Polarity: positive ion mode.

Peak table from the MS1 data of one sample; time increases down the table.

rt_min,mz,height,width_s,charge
10.17,731.304,1.7e1,4,-
10.18,140.995,1.7e1,7,-
10.19,346.293,4.4e1,7,-
10.19,139.986,3.3e1,7,-
10.19,115.966,2.8e1,8,-
10.20,446.257,6.0e1,4,1
10.21,338.239,1.9e1,6,-
10.21,135.117,1.7e1,4,-
10.22,113.966,6.5e1,9,-
10.22,117.961,1.9e1,4,-
10.23,353.274,5.7e1,5,-
10.23,111.981,2.8e1,6,-
10.25,258.898,1.5e1,5,-
10.26,699.362,6.0e1,6,-
10.26,143.961,3.4e1,14,-
10.27,367.152,3.1e1,8,-
10.27,731.288,1.9e1,3,-
10.27,139.989,3.4e1,10,-
10.28,338.234,2.5e1,4,-
10.28,113.016,1.6e1,8,-
10.29,141.962,6.0e1,8,-
10.29,130.966,4.3e1,4,-
10.29,111.521,2.8e1,6,-
10.29,366.155,2.1e1,7,-
10.32,115.964,2.3e1,4,-
10.32,659.362,2.8e1,10,-
10.33,335.231,5.4e1,7,-
10.33,184.984,2.7e1,7,-
10.34,390.330,1.6e1,4,-
10.37,186.957,5.1e1,10,-
10.37,130.965,4.5e1,5,-
10.37,335.215,3.4e1,4,-
10.37,139.988,3.3e1,11,-
10.38,182.985,2.2e1,4,-
10.39,381.265,4.2e1,5,-
10.41,169.979,2.1e1,3,-
10.42,128.952,5.0e1,54,-
10.43,130.968,4.5e1,26,-
10.43,261.224,3.4e1,7,-
10.43,115.965,2.9e1,10,-
10.43,366.148,2.4e1,8,-
10.44,354.275,4.3e1,7,-
10.44,367.148,4.2e1,7,-
10.44,143.958,2.5e1,3,-
10.45,186.962,5.0e1,7,-
10.45,497.309,3.9e1,10,-
10.45,368.148,2.2e1,6,-
10.45,515.322,1.7e1,5,-
10.46,694.397,7.0e1,23,1
10.46,730.282,6.4e1,22,1
10.46,258.886,1.5e1,4,-
10.47,659.354,3.7e1,5,-
10.47,701.355,2.3e1,7,-
10.47,101.074,2.2e1,8,-
10.48,141.963,5.5e1,10,-
10.49,111.521,2.2e1,11,-
10.49,113.016,1.6e1,9,-
10.50,113.965,6.4e1,10,-
10.50,100.511,3.0e1,3,-
10.51,520.287,3.7e1,5,-
10.51,241.890,2.2e1,6,-
10.56,293.210,2.8e1,12,-
10.56,115.962,2.5e1,4,-
10.57,701.367,2.0e1,4,-
10.58,367.146,3.0e1,14,-
10.59,492.268,2.8e1,7,-
10.59,101.069,1.5e1,6,-
10.60,139.987,3.9e1,8,-
10.60,354.282,3.9e1,6,-
10.60,695.402,2.5e1,7,-
10.60,335.260,2.8e1,8,-
10.60,117.956,1.5e1,4,-
10.61,186.958,5.3e1,8,-
10.62,113.965,6.5e1,26,-
10.63,141.962,5.7e1,9,-
10.63,354.277,4.2e1,9,-
10.63,452.243,2.6e1,8,-
10.63,143.958,2.6e1,4,-
10.64,617.254,1.9e1,8,-
10.65,540.304,2.6e1,8,-
10.65,100.508,4.8e1,41,-
10.65,182.990,1.5e1,3,-
10.69,113.018,1.5e1,4,-
10.70,115.967,2.8e1,19,-
10.71,261.228,2.5e1,3,-
10.72,186.962,4.7e1,4,-
10.72,154.987,2.0e1,5,-
10.73,695.412,2.9e1,7,-
10.73,112.520,1.7e1,9,-
10.74,497.311,2.2e1,6,-
10.76,111.520,3.3e1,18,-
10.77,130.967,4.2e1,43,-
10.77,184.983,2.4e1,3,-
10.78,110.018,4.9e1,115,-
10.79,492.280,2.1e1,4,-
10.80,477.280,4.2e1,19,-
10.81,520.299,4.3e1,4,-
10.82,241.891,2.9e1,5,-
10.83,158.003,1.5e1,4,-
10.84,101.071,1.7e1,8,-
10.86,143.962,3.1e1,6,-
10.86,112.956,1.6e1,3,-
10.88,186.958,4.9e1,6,-
10.88,139.988,4.3e1,15,-
10.89,520.279,3.5e1,5,-
10.89,154.995,1.7e1,4,-
10.90,141.961,7.1e1,9,-
10.91,111.517,2.4e1,3,-
10.91,171.998,1.5e1,4,-
10.92,143.959,2.7e1,3,-
10.97,140.999,2.7e1,5,-
11.02,141.962,6.7e1,4,-
11.03,115.965,2.9e1,27,-
11.03,338.179,1.8e1,4,-
11.03,112.959,1.7e1,5,-
11.03,101.071,1.6e1,13,-
11.04,333.239,7.4e1,3,-
11.04,112.518,2.0e1,13,-
11.04,182.971,2.9e1,4,-
11.05,494.327,1.6e1,5,-
11.07,111.519,3.1e1,11,-
11.07,117.961,1.6e1,11,-
11.07,346.233,1.6e1,9,-
11.08,338.185,1.6e1,4,-
11.09,141.957,6.1e1,3,-
11.09,278.219,2.8e1,8,-
11.09,558.169,1.4e1,6,-
11.11,140.995,2.6e1,5,-
11.12,128.953,4.4e1,11,-
11.13,337.178,6.4e1,18,-
11.14,154.987,1.7e1,4,-
11.15,505.255,2.6e1,5,-
11.15,487.250,2.2e1,6,-
11.16,337.182,5.6e1,3,-
11.16,346.245,1.5e1,6,-
11.19,113.016,2.4e1,17,-
11.20,184.986,3.8e1,7,-
11.20,186.957,5.3e1,9,-
11.20,527.235,3.9e1,3,-
11.21,505.261,2.5e1,5,-
11.22,334.249,2.6e1,2,-
11.22,101.069,1.6e1,6,-
11.23,241.885,2.1e1,5,-
11.26,523.311,1.5e1,4,-
11.26,113.016,1.5e1,5,-
11.30,452.241,1.8e1,15,-
11.31,112.517,2.0e1,13,-
11.31,261.221,1.5e1,9,-
11.31,505.250,3.2e1,4,-
11.31,337.278,2.7e1,4,-
11.31,145.956,1.6e1,7,-
11.32,139.988,4.6e1,26,-
11.32,353.271,3.3e1,3,-
11.37,579.280,5.2e1,11,-
11.37,154.995,1.8e1,4,-
11.38,488.247,2.9e1,3,-
11.38,619.257,2.1e1,5,-
11.39,113.963,4.3e1,4,-
11.39,412.211,2.4e1,3,-
11.41,288.633,2.1e1,6,-
11.42,452.242,3.6e1,14,-
11.42,542.325,4.7e1,9,-
11.42,115.964,2.9e1,8,-
11.43,111.520,3.8e1,31,-
11.43,113.013,1.5e1,12,-
11.44,113.966,5.2e1,4,-
11.44,527.237,4.6e1,5,-
11.44,184.985,3.4e1,4,-
11.44,287.626,1.7e1,12,-
11.44,357.264,1.7e1,5,-
11.47,154.990,2.1e1,4,-
11.47,507.266,1.9e1,4,-
11.47,412.207,2.2e1,13,-
11.47,580.272,2.1e1,6,-
11.48,139.989,4.5e1,7,-
11.48,186.959,4.0e1,4,-
11.48,532.342,2.2e1,7,-
11.49,143.961,3.4e1,22,-
11.49,261.220,2.4e1,5,-
11.49,500.287,2.0e1,3,-
11.49,568.225,1.7e1,6,-
11.49,113.017,1.7e1,5,-
11.50,601.268,2.1e1,7,-
11.50,223.990,1.7e1,12,-
11.51,469.235,5.6e1,7,-
11.51,633.205,2.0e1,4,-
11.51,145.959,1.9e1,6,-
11.52,333.246,7.4e1,11,-
11.53,527.244,4.4e1,4,-
11.56,184.989,3.4e1,6,-
11.56,488.252,2.5e1,6,-
11.56,470.222,1.4e1,4,-
11.57,538.305,2.9e1,4,-
11.57,113.016,1.5e1,4,-
11.58,542.318,3.7e1,8,-
11.59,130.969,3.1e1,16,-
11.59,241.887,2.6e1,2,-
11.61,186.964,4.9e1,7,-
11.61,139.990,4.2e1,6,-
11.61,337.273,3.6e1,5,-
